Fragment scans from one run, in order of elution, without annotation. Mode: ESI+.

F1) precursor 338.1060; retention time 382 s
338.107		100.0
107.035		71.0
149.059		49.7
178.997		48.8
183.000		43.6
219.012		39.0
146.021		35.3
163.048		33.5
105.033		29.0
215.019		27.7
126.029		26.5
162.045		24.4
164.979		24.1
230.994		23.2
161.991		22.9
201.030		21.6
153.064		21.3
179.103		21.3
106.032		21.0
152.064		19.8
206.006		19.8
260.195		17.4

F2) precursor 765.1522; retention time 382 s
469.046		100.0
451.037		24.4
470.047		15.0
149.055		8.9
471.043		7.0
452.042		5.8
337.103		3.2
371.078		3.0

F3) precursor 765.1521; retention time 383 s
469.047		100.0
451.034		27.3
470.049		15.0
471.046		7.5
452.045		6.6
149.056		5.4
337.105		4.9

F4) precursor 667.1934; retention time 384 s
353.077		100.0
337.102		26.2
373.221		23.3
351.117		22.2
354.081		19.9
665.442		12.6
355.079		10.0
391.233		9.7
338.106		7.3
352.118		5.7
351.181		5.7
355.213		5.4
334.096		4.7
318.293		3.6
149.058		3.1
270.132		3.0

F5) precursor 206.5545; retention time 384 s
105.029		100.0
197.009		67.7
178.999		59.2
202.013		36.5
160.989		30.0
106.031		18.8
161.993		16.8
183.998		14.4
151.981		10.8
109.062		10.0
129.036		9.5
150.060		9.1
182.031		9.0
149.051		7.7
134.126		7.2
199.045		6.6
203.016		6.0
124.994		6.0
147.978		6.0
185.009		5.9

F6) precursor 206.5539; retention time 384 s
105.029		100.0
197.009		90.9
178.996		57.5
160.987		55.5
202.018		24.0
184.001		19.1
197.997		15.1
77.031		14.5
199.045		13.7
116.995		12.1
165.985		9.9
147.977		9.7
166.116		9.1
161.102		7.3
150.071		7.2
201.015		7.0
156.088		6.9
183.964		6.7
106.032		6.6
100.983		6.5
161.988		6.4
203.010		6.2
149.977		6.0
182.991		5.8
152.076		5.7
181.028		5.5
163.013		5.2
192.101		5.1
148.984		4.7

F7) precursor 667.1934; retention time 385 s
337.102		100.0
353.076		47.7
338.105		17.4
665.448		10.8
354.084		9.2
351.121		7.1
373.224		4.5
352.121		3.5
351.085		3.4
149.058		3.3
355.083		3.1

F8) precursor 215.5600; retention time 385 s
197.011		100.0
105.028		91.1
178.997		48.0
202.012		25.4
160.988		20.3
180.004		11.2
147.982		10.3
105.081		10.2
197.206		7.4
184.005		6.9
161.047		6.7

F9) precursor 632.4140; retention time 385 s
318.297		100.0
337.107		64.7
149.056		52.3
300.287		25.8
319.298		24.0
282.275		21.0
319.221		16.3
321.125		15.8
334.094		8.6
199.168		7.3
317.207		7.0
320.126		6.6
301.288		6.4
270.282		6.2
317.131		5.8
189.118		5.0
338.110		4.9
173.078		4.8
595.255		4.4
283.255		4.3
369.127		4.2
283.294		3.1

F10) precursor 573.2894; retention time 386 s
173.077		100.0
337.103		90.4
155.066		53.8
373.183		53.7
261.106		40.1
201.109		39.1
111.040		29.9
573.288		23.6
129.051		21.3
183.099		17.2
338.104		13.8
101.055		12.8
227.126		10.3
374.185		10.1
147.059		8.9
149.057		6.4
174.081		6.4
262.112		6.0
156.071		5.9
202.112		5.4
371.224		5.3
355.172		5.1
175.077		5.0
255.160		4.6
245.137		4.3
428.236		4.1
229.216		4.0
262.083		3.8
127.070		3.6
150.057		3.2
356.173		3.1
89.055		3.0

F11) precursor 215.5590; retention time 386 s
105.029		100.0
160.989		64.9
197.011		54.6
178.997		26.4
77.032		9.8
202.004		9.4
198.150		6.0
198.014		5.4
184.009		5.3
104.939		5.3
173.007		5.2
180.009		4.7
101.029		4.6
197.053		4.6
212.978		3.9
211.023		3.6
117.000		3.5
161.992		3.5
105.059		3.1
165.999		3.1

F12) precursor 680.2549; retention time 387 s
365.134		100.0
337.103		49.8
366.138		19.6
338.105		7.7

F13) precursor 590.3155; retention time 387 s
173.078		100.0
373.182		72.1
573.290		47.5
155.067		41.8
201.108		38.7
129.051		24.8
574.289		23.9
183.096		21.7
337.103		18.2
227.124		16.9
111.040		14.6
374.183		13.4
130.052		11.7
149.056		8.1
202.126		6.9
147.061		6.5
575.299		6.4
174.081		6.4
156.071		6.3
203.119		6.1
245.136		6.0
154.087		4.9
265.139		4.7
275.125		4.7
338.118		4.7
189.109		4.7
101.059		4.6
329.165		4.6
465.198		4.5
427.230		4.4
412.200		4.3
255.153		4.3
156.110		4.2
277.174		4.2
281.080		4.1
501.232		4.0

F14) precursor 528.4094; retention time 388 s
525.170		100.0
526.175		82.7
133.083		12.0
105.031		9.5
334.099		9.1
149.057		6.7
209.128		5.5
215.089		5.2
459.128		4.4
305.098		4.2
371.079		4.0
283.024		3.9
89.066		3.7
117.090		3.7
85.094		3.6
222.143		3.5
293.063		3.5
195.058		3.3
205.125		3.3
205.158		3.3
337.099		3.3
241.074		3.2
392.249		3.2
163.071		3.1
493.231		3.1
397.200		3.0
111.075		3.0

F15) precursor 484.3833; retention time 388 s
149.056		100.0
459.126		47.2
105.029		39.2
326.105		29.9
355.102		28.7
460.129		23.1
329.085		16.5
150.059		15.7
356.101		15.7
461.125		12.7
225.059		8.8
269.084		6.0
311.074		5.5
303.070		5.4
357.099		4.2
330.083		3.9
327.101		3.7
462.127		3.6
285.056		3.4
207.051		3.3
337.094		3.3
199.043		3.2
251.071		3.1

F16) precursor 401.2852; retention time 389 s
401.285		100.0
215.021		11.4
149.056		7.2
105.028		4.5
216.018		3.6
249.045		3.0
197.009		2.6
285.061		2.5
267.055		2.5
150.057		2.3
189.096		2.2
190.042		2.1
201.036		1.9
263.088		1.7
98.051		1.7
160.976		1.7
268.053		1.6
389.089		1.6
375.232		1.6
247.066		1.5
227.969		1.4
399.345		1.4
261.183		1.4
217.080		1.4
193.120		1.3
219.001		1.3
263.007		1.3
106.032		1.3
153.074		1.3
164.079		1.3
383.131		1.3
357.177		1.2
392.237		1.2
126.096		1.2
357.245		1.2
399.312		1.1

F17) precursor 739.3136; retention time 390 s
739.314		100.0
265.251		1.7
337.104		1.2
155.066		1.1
718.340		1.0
210.123		0.9
307.277		0.9
737.457		0.8
719.338		0.8
423.136		0.7
423.201		0.7
306.281		0.7
346.160		0.7
374.187		0.6
187.181		0.6
207.138		0.6
354.152		0.6
173.101		0.6
719.291		0.6
720.326		0.6
113.055		0.6
424.204		0.6
365.126		0.5
461.180		0.5
543.247		0.5
597.500		0.5
278.148		0.5

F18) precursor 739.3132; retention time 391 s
739.312		100.0
337.107		3.1
306.278		2.2
173.077		1.9
197.131		1.8
149.056		1.8
365.133		1.6
718.359		1.3
575.322		1.2
460.214		1.1
239.136		1.0
401.235		1.0
120.963		1.0
347.156		1.0
521.906		1.0
495.013		0.9
265.247		0.9
286.151		0.9
305.272		0.9
361.270		0.9
565.375		0.9
699.165		0.9
448.992		0.9
525.318		0.9
721.433		0.9
299.178		0.8
337.197		0.8
399.085		0.8
476.274		0.8
373.103		0.8
681.311		0.8
191.194		0.8
181.094		0.8
336.652		0.8
425.273		0.8
132.088		0.8

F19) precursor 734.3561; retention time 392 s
717.332		100.0
173.079		91.2
345.154		59.1
718.336		45.9
734.346		29.6
155.069		26.9
243.132		21.8
353.098		16.8
673.289		15.9
422.183		14.8
217.103		13.6
571.274		11.7
285.148		10.4
365.135		10.4
133.079		10.0
423.195		10.0
245.141		9.8
374.186		9.5
174.078		9.4
517.229		9.4
147.060		9.1
179.058		9.0
227.128		8.8
627.750		8.8
417.195		8.5
337.102		8.4
593.079		8.3
345.102		8.2
177.114		8.1
498.233		8.1
417.257		7.9
221.129		7.8
239.122		7.6
313.229		7.4
449.220		7.3
451.760		7.3

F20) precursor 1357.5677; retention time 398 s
1357.569		100.0
976.473		8.6
337.107		7.2
1353.604		6.7
1278.572		6.1
233.073		5.8
391.231		5.7
735.372		5.6
253.138		5.2
366.139		5.0
796.395		4.7
475.242		4.6
1086.271		4.5
370.218		4.4
1035.487		4.4
1352.596		4.2
1122.890		4.2
1097.531		4.1
1112.071		4.0
1099.021		4.0
519.344		3.9
225.146		3.9
1005.154		3.9
931.181		3.8
641.067		3.7
754.681		3.7
1307.702		3.7
839.849		3.6
1098.874		3.5
1340.233		3.5
1355.622		3.5
627.000		3.5
262.118		3.4
1318.042		3.4
545.354		3.4
599.353		3.3

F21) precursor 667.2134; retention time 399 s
337.102		100.0
351.118		88.9
338.103		27.6
352.121		23.6
665.445		13.7
353.115		6.9
365.133		3.8
339.111		3.5
353.079		3.3

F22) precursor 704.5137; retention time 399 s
365.135		100.0
391.242		24.1
366.141		15.5
337.102		12.5
392.250		10.7
133.085		8.4
163.071		7.5
89.055		4.8
467.215		4.2
302.037		3.6
362.177		3.6
513.238		3.6
149.091		3.4
389.262		3.4
443.252		3.4
219.113		3.0
391.182		3.0

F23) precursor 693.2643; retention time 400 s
365.134		100.0
351.118		75.1
352.122		15.5
366.140		14.7
337.103		7.0
367.141		4.2
233.076		3.4
353.120		3.0

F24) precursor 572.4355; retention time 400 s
337.103		100.0
261.107		55.9
365.131		50.0
89.055		23.6
345.178		20.9
233.071		13.3
433.229		10.6
366.139		9.5
105.029		9.0
119.079		8.0
177.106		6.6
102.065		6.5
256.040		6.5
185.189		6.2
289.122		5.7
374.346		5.5
442.271		5.4
467.104		5.4
149.057		5.2
227.097		5.2
233.183		5.1
393.219		5.1
163.074		5.0
196.126		4.9
247.218		4.9
332.185		4.9
543.020		4.7
345.311		4.6
408.234		4.6
439.259		4.6
408.327		4.6
245.186		4.5
403.125		4.5
283.136		4.4
364.151		4.4
314.270		4.4

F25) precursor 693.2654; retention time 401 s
365.134		100.0
351.118		69.5
366.136		19.6
352.121		13.2
337.099		3.3

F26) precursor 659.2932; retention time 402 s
345.177		100.0
149.055		19.3
346.182		17.3
337.102		11.5
163.072		9.3
289.113		8.1
351.122		7.4
329.134		4.7
119.043		3.6
347.184		3.5
338.101		3.2

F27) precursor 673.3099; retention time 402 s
345.178		100.0
163.073		16.6
351.116		15.6
346.178		11.5
149.057		8.1
289.114		7.4
337.104		3.7
347.182		3.4

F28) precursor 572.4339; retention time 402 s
337.101		100.0
365.136		46.1
261.110		24.1
338.109		23.6
345.176		23.4
177.107		16.6
366.134		12.2
163.069		10.4
221.121		7.9
277.139		7.8
233.072		7.7
143.072		7.7
207.111		7.1
253.209		7.1
171.110		7.0
352.138		7.0
553.366		6.9
275.156		6.8
98.976		6.7
507.316		6.6
155.025		6.5
367.230		6.5
283.276		6.3
347.209		6.2
269.047		6.1
254.937		6.0
495.248		5.9
228.975		5.7
197.129		5.6
125.087		5.5
206.988		5.4
331.170		5.3
374.329		5.3
271.029		5.3
409.186		5.3
114.095		5.1

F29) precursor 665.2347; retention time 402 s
351.118		100.0
337.103		82.2
352.122		21.8
338.105		13.9

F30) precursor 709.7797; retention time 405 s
365.133		100.0
133.082		45.8
291.229		36.5
337.102		27.1
177.109		25.8
221.137		24.2
397.126		19.1
89.053		18.6
366.136		18.0
247.203		14.4
175.093		11.8
144.077		10.0
338.105		9.9
165.087		8.5
131.067		8.3
265.161		7.9
289.689		6.8
309.185		6.5
407.205		6.1
451.227		5.8
207.132		5.8
311.198		5.8
199.115		5.5
292.236		5.5
398.121		5.4
367.091		5.3
441.268		5.2
333.242		5.0
195.784		5.0
209.112		5.0
355.754		4.9
664.253		4.9
367.140		4.8
566.539		4.8
147.073		4.7
267.174		4.6

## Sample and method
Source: Homo sapiens
Mass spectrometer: maXis
Study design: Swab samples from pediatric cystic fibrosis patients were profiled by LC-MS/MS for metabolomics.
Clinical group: pediatric cystic fibrosis
Method: maXis LC-MS/MS
Project: Pediatric CF samples
MassIVE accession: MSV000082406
